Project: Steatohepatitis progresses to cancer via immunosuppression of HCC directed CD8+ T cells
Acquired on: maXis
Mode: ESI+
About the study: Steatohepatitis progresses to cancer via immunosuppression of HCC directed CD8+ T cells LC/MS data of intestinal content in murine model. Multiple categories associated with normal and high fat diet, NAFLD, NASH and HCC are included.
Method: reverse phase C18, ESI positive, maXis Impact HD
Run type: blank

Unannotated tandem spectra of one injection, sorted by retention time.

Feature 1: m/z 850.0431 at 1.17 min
175.9905,5.42%;191.9984,4.79%;221.9442,4.58%;245.9376,3.12%;248.9009,4.58%;249.8989,2.92%;266.9230,10.21%;320.9387,4.38%;359.9409,10.63%;404.9380,7.29%;411.9456,3.75%;431.9515,5.00%;543.9592,3.75%;590.1676,3.96%;603.9382,4.58%;611.0112,7.92%;635.9692,5.21%;639.4011,5.00%;655.9479,4.38%;656.0244,3.12%;675.9809,18.54%;676.2693,5.00%;676.9043,3.75%;677.0522,4.38%;677.9678,3.33%;680.7184,3.75%;694.9985,3.96%;696.0037,4.38%;725.8447,6.67%;807.7479,8.12%;807.8607,5.83%;807.8984,3.54%;808.0009,100.00%;809.0090,17.08%;810.0062,3.54%;850.0516,56.45%

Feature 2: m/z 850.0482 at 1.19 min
167.9416,4.12%;183.9554,3.53%;229.9105,3.68%;236.9600,3.68%;245.9326,3.24%;246.9304,4.57%;254.9613,4.12%;298.9273,3.83%;299.9250,3.83%;319.9467,5.45%;320.9186,5.60%;322.9267,3.83%;327.0215,3.68%;331.9415,3.83%;336.9317,6.77%;339.9384,3.68%;349.9818,4.12%;387.9989,4.86%;431.9438,4.12%;432.9370,3.09%;440.0050,2.94%;471.8185,3.53%;495.4944,5.45%;547.1113,5.45%;563.9716,11.19%;595.9118,3.68%;646.5716,3.09%;655.9785,8.39%;675.9954,12.08%;676.9554,3.53%;695.9924,3.83%;729.2725,3.24%;807.9981,100.00%;808.6013,3.83%;809.0025,18.99%;850.0375,33.28%

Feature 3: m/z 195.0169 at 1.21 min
98.9776,26.26%;111.9830,22.50%;119.9481,25.00%;135.0482,42.50%;136.0462,23.76%;139.1142,47.52%;150.9711,81.28%;172.9879,31.26%;173.9826,83.76%;175.9938,17.50%;177.1428,41.26%;178.0142,21.25%;195.0148,100.00%

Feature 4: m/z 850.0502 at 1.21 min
122.9916,4.96%;175.9822,5.66%;246.9162,2.83%;247.9308,3.89%;299.9303,7.26%;359.9467,4.07%;388.0136,3.19%;399.0344,6.20%;404.8395,3.54%;431.9460,4.60%;469.9785,4.43%;505.7379,5.31%;543.9499,3.01%;543.9869,6.55%;561.9572,3.89%;566.0645,3.89%;586.9693,2.66%;605.3721,4.07%;624.7021,3.72%;675.9849,16.28%;684.1846,3.89%;685.6771,3.72%;720.4977,3.89%;723.6118,3.72%;726.6685,3.72%;764.5683,4.43%;778.7847,5.66%;790.9789,3.01%;807.9098,2.83%;807.9999,100.00%;808.1533,2.66%;808.8895,3.36%;809.0141,15.75%;846.9518,3.01%;847.0073,4.25%;850.0593,37.16%

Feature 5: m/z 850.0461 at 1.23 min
125.0278,3.98%;226.0160,6.30%;227.9318,6.14%;245.9363,5.47%;302.9263,3.32%;304.9185,3.81%;319.9362,3.32%;328.7511,2.82%;339.9369,3.65%;359.9464,2.49%;431.0001,2.98%;469.9611,2.49%;477.1561,3.81%;500.8874,3.32%;523.9221,2.65%;543.9535,6.96%;563.9710,8.12%;573.3557,6.14%;583.9860,5.64%;600.1075,3.32%;626.0523,2.65%;655.8130,3.32%;655.9821,3.15%;675.9934,5.47%;693.9931,4.15%;695.9930,3.32%;728.7300,3.48%;797.6982,3.98%;806.5715,3.48%;807.8303,4.97%;807.9141,7.13%;808.0014,100.00%;809.0181,12.10%;809.9946,4.31%;817.0903,4.97%;850.0469,44.29%

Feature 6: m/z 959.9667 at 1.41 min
147.0784,6.61%;229.9258,6.61%;317.9427,3.51%;321.9352,4.13%;451.4470,8.47%;479.2351,3.31%;481.7199,3.92%;601.8768,2.27%;601.9395,4.13%;610.4744,5.99%;680.0220,3.10%;713.9686,3.10%;723.2823,5.58%;727.2784,5.37%;776.0999,7.44%;813.4109,4.54%;825.9496,5.79%;827.5754,2.69%;837.4917,3.72%;861.2208,2.89%;922.0330,2.89%;928.1168,6.61%;952.5072,2.48%;955.1664,2.27%;957.7271,8.06%;957.8199,3.92%;957.9964,45.46%;959.9601,100.00%

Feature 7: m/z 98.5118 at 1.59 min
78.0005,14.79%;86.0073,11.21%;87.0068,13.45%;96.0106,100.00%

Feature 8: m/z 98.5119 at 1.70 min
77.9979,15.38%;87.0036,100.00%;96.0095,54.30%

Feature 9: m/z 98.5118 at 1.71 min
77.9980,20.67%;86.0058,20.00%;87.0036,42.68%;96.0081,100.00%

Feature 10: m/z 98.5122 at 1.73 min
77.9987,13.92%;86.0067,12.08%;87.0033,100.00%;90.9449,10.25%;96.0091,52.00%

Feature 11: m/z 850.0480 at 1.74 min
115.0408,5.85%;153.0023,3.30%;175.9844,3.00%;237.9447,3.30%;245.9044,3.45%;245.9451,5.85%;246.8865,3.90%;299.9296,2.25%;334.9659,4.80%;339.9322,2.85%;428.4326,2.85%;433.8204,5.55%;456.0426,3.90%;476.0519,3.90%;507.3087,3.60%;518.8181,4.35%;523.9500,3.15%;553.1257,3.60%;563.9658,4.50%;585.1473,4.05%;600.5776,3.90%;644.8239,3.30%;644.9964,3.15%;675.9924,7.79%;676.8972,2.55%;767.8975,3.60%;777.1581,2.70%;779.3905,3.75%;805.3003,2.40%;807.2047,2.85%;807.8261,4.50%;807.9964,100.00%;809.0038,27.15%;809.5316,2.40%;810.0015,2.40%;850.0396,37.33%

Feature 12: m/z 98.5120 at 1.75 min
87.0050,100.00%;88.0238,12.70%;90.9456,16.75%;95.9905,12.18%;96.0105,40.60%;97.0092,31.98%

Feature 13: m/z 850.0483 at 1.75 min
157.0879,6.70%;164.9589,5.50%;175.9916,5.02%;227.9228,3.83%;339.9435,8.14%;357.9518,6.70%;429.9519,5.26%;441.9885,4.07%;460.7899,4.79%;471.9672,4.54%;534.8229,4.07%;543.4645,6.22%;550.6032,8.85%;552.0124,4.07%;562.9773,7.89%;563.9543,10.28%;566.7278,4.31%;583.9618,8.37%;617.9108,6.70%;624.0938,7.42%;635.9695,4.54%;651.6992,5.74%;655.9706,9.33%;668.9624,6.70%;675.9696,19.62%;676.9680,7.18%;728.8120,4.31%;739.7382,4.31%;782.6609,5.74%;807.9984,100.00%;808.1503,4.54%;809.0020,31.57%;809.2170,4.54%;810.9949,4.31%;845.9868,5.74%;850.0519,43.31%

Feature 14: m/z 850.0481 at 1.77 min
245.9407,4.70%;280.0356,9.83%;324.9261,5.34%;368.9940,5.34%;411.8890,4.91%;411.9183,5.55%;452.1651,7.48%;452.9487,3.85%;483.2550,7.69%;493.6618,9.83%;500.9922,5.34%;503.9360,4.06%;516.0023,9.40%;522.1262,5.34%;530.9290,4.91%;543.9500,5.98%;544.7072,6.41%;544.9604,4.70%;563.9205,4.06%;563.9674,6.62%;564.9552,4.06%;571.3713,4.49%;583.9847,4.06%;621.1558,5.55%;635.9616,3.63%;655.9952,4.91%;675.9725,14.75%;691.1494,4.27%;694.9950,4.27%;733.6968,5.77%;789.9938,7.48%;807.9140,6.20%;807.9941,100.00%;809.0024,20.73%;810.0185,5.77%;850.0607,33.98%

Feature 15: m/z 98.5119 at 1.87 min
87.0034,100.00%;90.9437,54.53%;95.0086,100.00%;96.0103,75.74%;96.1091,48.46%

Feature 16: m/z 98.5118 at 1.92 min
78.0021,18.08%;79.0176,16.38%;85.9969,11.87%;87.0032,83.59%;95.0135,13.56%;96.0092,100.00%

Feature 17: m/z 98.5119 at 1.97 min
87.0050,37.67%;96.0105,23.07%;96.5114,11.05%;98.5110,100.00%

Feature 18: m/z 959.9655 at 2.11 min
342.9229,9.20%;357.9032,5.75%;525.7382,4.98%;530.7154,14.17%;615.7088,6.51%;673.8674,13.42%;699.9540,6.90%;702.7543,13.42%;711.9318,5.75%;713.9664,6.51%;746.2798,8.43%;763.7167,7.28%;768.5868,8.04%;784.9435,8.04%;790.9854,9.20%;825.9658,5.75%;837.8425,8.43%;888.1621,6.13%;892.3050,6.90%;948.3649,5.36%;957.7147,8.81%;957.9785,100.00%;959.9668,78.91%

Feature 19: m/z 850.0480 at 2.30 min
115.0382,4.70%;117.0754,2.58%;212.9656,4.25%;214.9032,3.03%;245.0099,4.40%;245.9534,3.19%;246.9285,3.64%;248.9214,2.73%;328.9743,2.73%;344.1049,4.86%;359.9452,3.34%;360.8802,5.31%;390.9918,3.95%;431.9457,5.62%;442.0115,4.40%;448.2695,2.73%;469.9140,3.19%;523.9634,2.73%;545.9529,4.70%;583.9669,3.19%;626.7590,3.34%;640.9986,2.88%;655.9744,4.70%;675.9515,3.49%;676.0005,12.74%;676.0765,2.88%;693.9685,5.31%;722.0433,2.73%;741.6389,3.64%;795.5832,3.64%;807.9995,100.00%;808.4750,3.19%;808.9954,19.73%;810.0051,6.98%;830.1270,3.95%;850.0532,52.78%

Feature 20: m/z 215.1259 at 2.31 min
77.0362,7.98%;83.0852,6.44%;99.0455,7.36%;131.9213,5.83%;149.9454,7.06%;150.9724,7.67%;158.0311,10.74%;163.0030,7.36%;167.9458,11.35%;174.2153,6.44%;174.9551,7.98%;178.9970,6.75%;183.1189,10.74%;191.0715,7.67%;191.9705,5.83%;193.1273,7.67%;209.9598,6.75%;215.1243,100.00%

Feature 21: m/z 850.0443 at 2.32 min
177.9811,3.51%;185.9457,3.36%;225.0661,4.53%;243.7873,3.95%;245.9445,4.24%;292.9339,3.22%;317.9468,2.92%;318.9221,2.78%;319.1925,3.22%;328.1957,5.85%;337.9503,9.80%;339.9421,3.07%;342.9410,5.26%;377.8439,2.63%;451.9461,4.97%;452.9285,3.80%;504.9521,2.92%;543.9585,4.24%;546.6194,3.22%;570.2159,4.24%;580.7536,2.78%;674.5167,2.34%;675.9662,8.33%;691.0502,4.97%;691.1268,6.29%;715.0174,3.66%;729.7923,3.22%;747.8687,3.36%;775.0048,2.34%;807.8829,5.12%;808.0011,100.00%;809.0008,22.36%;809.9988,2.34%;830.0173,3.80%;845.5316,4.09%;850.0447,41.67%

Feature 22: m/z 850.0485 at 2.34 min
115.0357,9.77%;236.1066,10.53%;337.9440,5.76%;344.9255,5.51%;357.9565,7.77%;359.9497,9.27%;411.9617,8.77%;416.9447,5.01%;460.9709,5.26%;523.9603,4.26%;526.8729,5.76%;542.8922,6.02%;546.9409,7.27%;552.0148,5.26%;560.2079,5.26%;583.9731,4.01%;590.8213,4.51%;600.1069,5.51%;655.9739,5.01%;675.9884,14.28%;686.0316,4.76%;693.9989,4.51%;694.9760,5.26%;695.9102,8.02%;695.9876,8.27%;711.8517,5.26%;712.0463,5.26%;759.6714,3.51%;764.2295,6.27%;807.8149,3.26%;807.8566,6.77%;807.8992,5.51%;808.0030,100.00%;808.9978,12.28%;824.5242,4.26%;850.0468,71.68%

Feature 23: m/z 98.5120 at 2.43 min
87.0014,26.03%;90.9455,30.13%;95.0083,45.21%;96.0136,100.00%

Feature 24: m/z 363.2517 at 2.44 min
99.1150,21.66%;112.0281,12.90%;120.0711,9.68%;149.0223,100.00%;150.0277,12.90%;215.0244,10.60%;221.1200,13.37%;241.0643,7.84%;263.7738,7.84%;265.0737,6.92%;265.1536,11.52%;265.9191,5.53%;286.9024,12.90%;331.2137,7.84%;337.1931,11.06%;339.2221,14.75%;340.2225,11.52%;359.2386,9.22%;361.0803,14.75%;361.2527,5.07%;361.3203,17.05%

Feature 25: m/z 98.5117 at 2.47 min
87.0058,76.42%;88.0267,16.43%;96.0066,100.00%

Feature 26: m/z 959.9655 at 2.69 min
248.9173,9.47%;412.4908,8.20%;610.7458,8.83%;636.1152,12.62%;636.9387,7.26%;665.6973,4.10%;687.6289,8.20%;693.9520,5.05%;705.7156,10.10%;711.9296,8.20%;713.9666,7.57%;733.7438,6.31%;743.8613,5.36%;753.2322,11.04%;761.2434,8.51%;768.2293,5.05%;773.9493,11.99%;895.1821,6.62%;921.9782,8.20%;957.9949,100.00%;959.9521,18.93%

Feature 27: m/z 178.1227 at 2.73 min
119.0494,16.74%;121.0363,9.89%;131.0020,10.27%;148.9911,7.23%;149.0075,4.56%;150.9783,10.27%;159.9421,6.08%;167.0253,9.89%;178.1203,100.00%

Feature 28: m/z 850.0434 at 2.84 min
175.9858,11.86%;236.9537,6.54%;256.9691,4.91%;257.9400,4.29%;263.9459,5.52%;299.1025,4.50%;299.9266,6.54%;300.9282,4.70%;307.9915,5.52%;317.9299,5.73%;324.9339,6.75%;328.9673,6.34%;350.9200,4.91%;400.4057,5.93%;412.9085,4.50%;440.0072,5.73%;454.9477,5.52%;463.3453,6.13%;472.9545,4.50%;488.3808,4.91%;501.9529,4.91%;543.9637,4.50%;555.2587,5.73%;563.9637,7.36%;605.5622,5.93%;605.9567,4.50%;627.4318,6.95%;658.8861,4.70%;675.9684,14.93%;693.9871,5.52%;750.1801,4.50%;805.4014,5.32%;807.9120,8.39%;808.0055,100.00%;809.0049,12.07%;850.0499,48.05%

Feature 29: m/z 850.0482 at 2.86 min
123.0422,3.68%;243.9408,4.73%;245.9374,5.12%;267.9997,3.81%;300.9186,2.76%;326.2826,3.02%;337.2060,3.28%;337.9377,2.89%;359.9469,3.28%;393.0722,3.15%;481.2487,3.28%;515.9520,3.42%;523.9315,4.21%;543.9483,3.94%;563.9668,6.96%;569.4822,3.28%;570.0049,4.21%;571.9645,3.15%;635.9451,3.02%;653.0991,4.47%;669.7010,3.42%;673.3676,2.89%;675.9875,7.23%;687.8001,2.89%;689.4322,2.89%;693.9861,4.21%;694.9693,3.94%;715.9019,3.15%;744.0414,3.02%;807.9003,3.94%;807.9963,100.00%;808.1251,2.76%;808.9473,2.89%;809.0106,22.47%;809.9888,3.68%;850.0421,57.96%

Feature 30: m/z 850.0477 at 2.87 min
164.9544,4.40%;167.9430,4.23%;173.9986,3.55%;238.9462,3.89%;247.9402,4.57%;252.9552,4.40%;285.0163,4.91%;299.9335,4.06%;319.9361,4.06%;431.9541,5.58%;451.9385,9.31%;470.4537,3.72%;471.9668,4.40%;515.9474,4.06%;543.9767,3.55%;549.6992,4.23%;563.9669,11.85%;584.7665,5.08%;627.4051,3.55%;641.9689,4.57%;644.4478,4.40%;650.0119,3.89%;651.0631,4.74%;655.9801,4.74%;658.9641,4.23%;675.9946,3.72%;678.3924,4.06%;695.9955,5.41%;731.0252,6.09%;790.1968,4.91%;807.9015,5.08%;807.9969,100.00%;809.0004,21.15%;810.0101,5.25%;812.8355,4.57%;850.0512,67.53%

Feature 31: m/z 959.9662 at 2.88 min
359.0259,7.53%;449.9163,3.76%;451.9449,7.21%;487.5209,7.84%;489.9140,4.39%;520.4943,6.27%;565.9595,6.59%;581.8107,10.03%;611.2573,4.07%;618.9077,7.53%;636.5261,23.83%;651.0190,6.27%;689.2145,5.02%;699.2448,6.27%;713.4968,5.96%;713.9652,4.07%;753.9298,5.96%;759.8849,10.35%;806.0018,4.70%;825.9877,8.15%;843.9789,4.07%;872.0386,3.76%;957.9877,100.00%;959.9626,14.11%

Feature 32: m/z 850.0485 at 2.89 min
155.9750,5.76%;188.9321,4.80%;193.9990,6.23%;236.9632,6.95%;248.9151,9.35%;254.9504,4.80%;261.9488,7.92%;324.9040,5.28%;374.1660,6.71%;421.9896,4.80%;431.9484,4.80%;449.9569,6.00%;455.1796,6.23%;473.7915,5.51%;494.6687,5.76%;523.9936,5.28%;544.9642,5.04%;548.5814,4.80%;553.9151,6.23%;605.1882,5.04%;618.5115,6.95%;655.9967,6.71%;657.0222,6.00%;675.9614,10.79%;695.0591,5.76%;696.0109,5.04%;750.5798,5.76%;777.4347,5.28%;787.9953,6.23%;806.5930,7.92%;807.9968,100.00%;809.0035,17.75%;809.9973,6.71%;812.7084,5.51%;839.6451,5.76%;850.0504,71.48%

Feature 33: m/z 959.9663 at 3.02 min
76.9002,10.89%;194.9531,6.45%;245.9342,8.87%;254.9649,9.27%;353.9160,7.26%;357.8804,9.68%;360.0259,6.45%;475.8643,13.31%;547.8738,8.87%;554.7642,6.85%;603.7782,4.43%;671.9491,12.90%;693.9570,10.08%;713.9586,6.85%;788.6295,6.45%;789.9982,7.26%;795.1545,7.66%;825.9721,9.68%;826.9649,8.06%;942.4272,6.85%;956.7203,11.69%;957.9244,14.92%;957.9887,100.00%;959.9666,48.78%

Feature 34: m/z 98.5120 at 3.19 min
86.0268,59.67%;87.0063,75.83%;90.9477,15.32%;96.0098,100.00%

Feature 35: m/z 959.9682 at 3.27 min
115.0352,13.05%;257.1146,16.91%;266.9195,8.70%;373.9246,11.11%;400.9362,5.80%;419.9373,14.98%;451.9313,9.66%;476.0465,5.31%;477.9728,16.91%;524.8030,7.24%;552.7776,8.22%;599.9492,7.73%;666.8278,7.73%;704.7152,10.14%;726.7233,10.14%;748.9451,8.70%;813.8188,15.94%;814.4553,9.66%;825.9600,10.14%;826.9634,12.08%;848.2281,6.76%;851.4589,15.45%;912.1347,11.60%;957.9265,24.16%;957.9960,100.00%;959.9708,47.34%

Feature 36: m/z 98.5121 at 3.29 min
86.0060,13.72%;86.9771,12.42%;87.0035,100.00%;96.0077,60.11%;96.0376,26.15%;96.0999,7.19%

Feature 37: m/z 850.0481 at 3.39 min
115.0332,5.91%;161.0331,4.61%;175.9895,9.04%;212.9163,4.61%;227.9289,4.24%;245.9366,10.88%;247.9277,4.80%;278.9751,4.43%;297.9440,4.43%;324.9279,7.38%;335.9563,4.80%;391.9344,5.17%;447.2842,4.61%;451.9613,8.30%;460.0018,4.06%;462.9065,4.98%;503.5705,4.24%;543.9763,5.72%;584.0015,4.80%;591.5231,6.46%;616.5085,5.17%;642.0840,6.46%;655.9612,9.59%;663.8693,5.17%;675.9734,14.58%;728.0900,4.98%;740.8638,4.43%;744.2738,4.24%;765.9446,5.35%;806.4803,4.24%;807.8806,4.43%;808.0002,100.00%;809.0040,42.99%;810.0239,4.61%;810.9528,4.24%;850.0502,70.46%

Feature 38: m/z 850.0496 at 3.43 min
159.0409,4.30%;175.9903,10.25%;176.9742,2.78%;212.9103,4.43%;245.9388,3.80%;249.9010,2.66%;317.1863,3.92%;338.9377,5.32%;340.9248,3.42%;431.7780,3.80%;439.9958,2.78%;440.9895,3.04%;470.9546,2.78%;500.0148,4.56%;543.9705,6.08%;563.9651,4.43%;571.4828,3.04%;583.9746,3.42%;646.0775,3.04%;649.7774,4.43%;675.9775,15.06%;676.9841,5.06%;679.3870,4.05%;693.9932,8.61%;707.7086,3.42%;724.7787,2.78%;738.0692,2.78%;764.2591,3.04%;766.6989,2.91%;800.4908,3.04%;807.8332,3.80%;807.8828,4.05%;807.9346,11.27%;808.0024,100.00%;808.9940,16.71%;850.0452,38.11%

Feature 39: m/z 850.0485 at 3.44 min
175.9818,3.52%;217.9700,6.16%;267.9998,6.16%;305.0684,4.40%;313.8546,4.58%;315.9415,4.40%;319.9352,7.57%;324.9497,4.93%;327.9854,4.05%;336.9317,5.28%;339.9423,9.16%;341.9018,5.11%;351.9431,3.70%;357.9419,4.58%;359.9371,4.75%;391.9212,5.11%;411.9393,3.52%;465.1307,3.70%;475.9586,3.52%;495.9583,4.23%;509.5074,5.81%;523.9670,3.52%;528.7415,5.63%;544.9458,4.40%;563.9829,5.11%;581.9862,4.40%;599.2241,4.05%;662.5721,3.70%;675.9683,7.57%;695.9937,4.93%;711.7542,4.40%;807.8315,8.45%;807.8663,6.34%;807.9994,100.00%;809.0043,16.37%;850.0451,39.97%

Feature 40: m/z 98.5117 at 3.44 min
87.0035,18.66%;88.7385,7.33%;89.5076,11.00%;96.0088,39.65%;98.5123,100.00%
